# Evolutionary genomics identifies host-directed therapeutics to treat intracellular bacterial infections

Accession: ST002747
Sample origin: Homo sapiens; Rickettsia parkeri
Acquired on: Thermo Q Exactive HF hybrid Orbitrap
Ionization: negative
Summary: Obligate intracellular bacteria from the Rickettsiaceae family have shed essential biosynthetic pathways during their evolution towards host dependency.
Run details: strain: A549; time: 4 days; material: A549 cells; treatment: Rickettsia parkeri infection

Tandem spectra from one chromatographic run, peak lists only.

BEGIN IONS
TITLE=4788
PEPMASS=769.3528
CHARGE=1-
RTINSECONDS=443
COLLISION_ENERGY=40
61.9871 100
301.7921 4
END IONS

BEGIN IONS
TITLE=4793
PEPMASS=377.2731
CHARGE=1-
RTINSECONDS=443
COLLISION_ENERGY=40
301.7938 100
296.0328 78
170.0664 65
128.1234 63
END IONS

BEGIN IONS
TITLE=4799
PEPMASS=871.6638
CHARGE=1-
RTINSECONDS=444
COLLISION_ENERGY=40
61.9871 100
78.9579 49
797.6543 20
168.0422 11
811.6722 5
301.7934 3
END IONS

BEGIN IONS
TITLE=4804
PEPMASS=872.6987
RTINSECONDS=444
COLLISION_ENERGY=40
61.9871 100
78.9579 68
798.6584 20
168.0421 12
812.6777 6
367.3595 4
785.6071 4
152.9949 3
END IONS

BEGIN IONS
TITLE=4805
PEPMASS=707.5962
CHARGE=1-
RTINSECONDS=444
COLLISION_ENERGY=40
61.9871 100
END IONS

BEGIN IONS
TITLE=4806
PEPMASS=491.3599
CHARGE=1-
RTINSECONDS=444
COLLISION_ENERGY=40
301.7766 100
58.9521 80
487.6924 77
93.8623 74
END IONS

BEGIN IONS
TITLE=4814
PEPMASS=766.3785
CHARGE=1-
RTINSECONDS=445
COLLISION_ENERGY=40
59.0125 100
301.7940 25
478.2608 8
472.8965 8
130.9188 8
END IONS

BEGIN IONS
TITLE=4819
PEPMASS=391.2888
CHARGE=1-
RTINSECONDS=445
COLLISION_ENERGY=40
59.0125 100
301.7982 6
END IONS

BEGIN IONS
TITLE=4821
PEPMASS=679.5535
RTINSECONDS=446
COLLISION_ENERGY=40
59.0126 100
619.5872 11
301.8009 5
136.1134 5
159.8676 4
133.8220 4
END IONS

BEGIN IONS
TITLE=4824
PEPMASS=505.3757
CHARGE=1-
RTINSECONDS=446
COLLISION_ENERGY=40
59.0126 100
301.7778 12
445.3539 9
478.1050 3
216.0735 3
162.1993 2
END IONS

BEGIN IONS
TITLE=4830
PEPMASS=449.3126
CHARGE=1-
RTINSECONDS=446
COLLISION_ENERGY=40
301.7862 100
339.8122 66
339.7626 64
208.2311 56
69.9839 55
END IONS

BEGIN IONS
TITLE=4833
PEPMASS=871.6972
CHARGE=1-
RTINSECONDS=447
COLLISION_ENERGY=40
78.9579 100
61.9871 30
168.0423 24
811.6713 23
797.6555 22
END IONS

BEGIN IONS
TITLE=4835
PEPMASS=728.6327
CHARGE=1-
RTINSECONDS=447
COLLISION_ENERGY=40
83.0239 100
301.8000 15
281.2485 4
675.8312 4
509.1868 4
292.0923 3
713.3842 3
148.8646 3
END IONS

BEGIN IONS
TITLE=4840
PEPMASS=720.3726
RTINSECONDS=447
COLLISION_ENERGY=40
395.3886 100
720.3722 43
75.0076 15
301.7930 13
597.5231 3
210.0951 3
END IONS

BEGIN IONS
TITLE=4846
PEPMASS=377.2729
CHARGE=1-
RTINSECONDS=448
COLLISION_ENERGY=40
77.0082 100
286.0751 94
59.9822 93
54.9707 93
END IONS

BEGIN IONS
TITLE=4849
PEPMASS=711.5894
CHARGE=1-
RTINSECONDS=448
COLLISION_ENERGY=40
61.9871 100
301.7728 8
301.8146 5
528.3795 3
510.5192 2
END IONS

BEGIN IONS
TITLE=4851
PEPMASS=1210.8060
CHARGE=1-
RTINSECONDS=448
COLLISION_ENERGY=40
1150.7853 100
221.0654 15
301.7956 13
826.6736 12
101.0232 10
161.0454 9
972.3637 9
304.8923 9
END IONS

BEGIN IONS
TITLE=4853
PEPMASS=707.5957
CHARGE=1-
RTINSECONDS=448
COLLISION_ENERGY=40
61.9871 100
END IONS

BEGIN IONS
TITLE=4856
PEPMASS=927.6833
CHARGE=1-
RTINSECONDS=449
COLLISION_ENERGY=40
127.0002 100
785.6536 17
78.9579 16
301.7983 14
686.6287 12
853.6658 10
437.7233 10
606.7864 10
128.9676 8
END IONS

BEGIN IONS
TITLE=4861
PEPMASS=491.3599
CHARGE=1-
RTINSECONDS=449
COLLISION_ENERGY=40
451.5553 100
75.5166 98
141.6079 97
101.3885 97
83.3905 86
51.5370 86
END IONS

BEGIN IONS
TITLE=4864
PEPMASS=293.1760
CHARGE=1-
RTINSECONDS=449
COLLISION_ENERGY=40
221.1542 100
236.1051 75
220.1463 51
193.1592 42
293.1763 38
136.0881 22
192.1150 19
249.1859 17
205.1236 7
96.9592 7
177.0910 5
71.0129 4
108.0232 2
193.1230 2
END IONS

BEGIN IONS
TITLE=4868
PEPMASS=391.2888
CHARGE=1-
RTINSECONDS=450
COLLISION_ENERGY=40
59.0125 100
301.8069 3
END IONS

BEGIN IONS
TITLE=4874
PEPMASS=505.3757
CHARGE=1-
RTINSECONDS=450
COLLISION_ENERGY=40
59.0125 100
445.3554 8
301.8108 6
301.7692 4
294.9363 3
331.2683 3
176.1166 2
END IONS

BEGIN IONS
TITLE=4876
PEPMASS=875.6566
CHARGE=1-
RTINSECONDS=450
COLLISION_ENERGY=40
61.9870 100
78.9579 28
815.6652 10
168.0422 5
301.8026 3
828.0938 2
503.6711 2
330.7173 2
68.9945 2
301.7665 2
107.0833 2
547.9150 2
END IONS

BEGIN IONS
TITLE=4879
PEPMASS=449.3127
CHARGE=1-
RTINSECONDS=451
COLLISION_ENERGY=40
301.7845 100
152.1555 21
197.1112 21
432.1639 20
207.0723 20
END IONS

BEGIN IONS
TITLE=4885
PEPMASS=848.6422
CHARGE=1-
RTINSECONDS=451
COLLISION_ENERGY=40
303.2337 100
301.7823 82
78.9581 80
812.6633 68
365.3420 47
848.6474 43
88.9775 35
562.3917 33
59.0125 33
294.9576 32
215.7878 31
273.3062 30
202.8675 28
END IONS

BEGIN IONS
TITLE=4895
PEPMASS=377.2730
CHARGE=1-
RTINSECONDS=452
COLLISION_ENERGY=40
301.7986 100
332.4847 25
79.4083 25
185.3521 21
95.8455 20
162.7992 19
202.3192 19
76.2222 19
117.3464 17
END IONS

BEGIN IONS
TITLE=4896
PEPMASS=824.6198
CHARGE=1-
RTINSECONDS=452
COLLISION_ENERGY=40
279.2339 100
253.2175 81
281.2474 54
824.6237 53
61.9874 52
365.3444 49
78.9579 47
391.3596 34
363.3293 27
301.7913 20
307.2635 18
59.0128 15
441.0327 15
81.9606 13
623.7555 12
218.2663 11
END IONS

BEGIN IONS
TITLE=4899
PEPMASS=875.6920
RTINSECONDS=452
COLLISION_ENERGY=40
61.9870 100
78.9578 62
815.6663 26
168.0422 17
301.7850 4
122.9844 3
END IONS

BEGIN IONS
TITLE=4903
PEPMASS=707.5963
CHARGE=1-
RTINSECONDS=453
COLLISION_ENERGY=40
61.9870 100
301.7832 2
END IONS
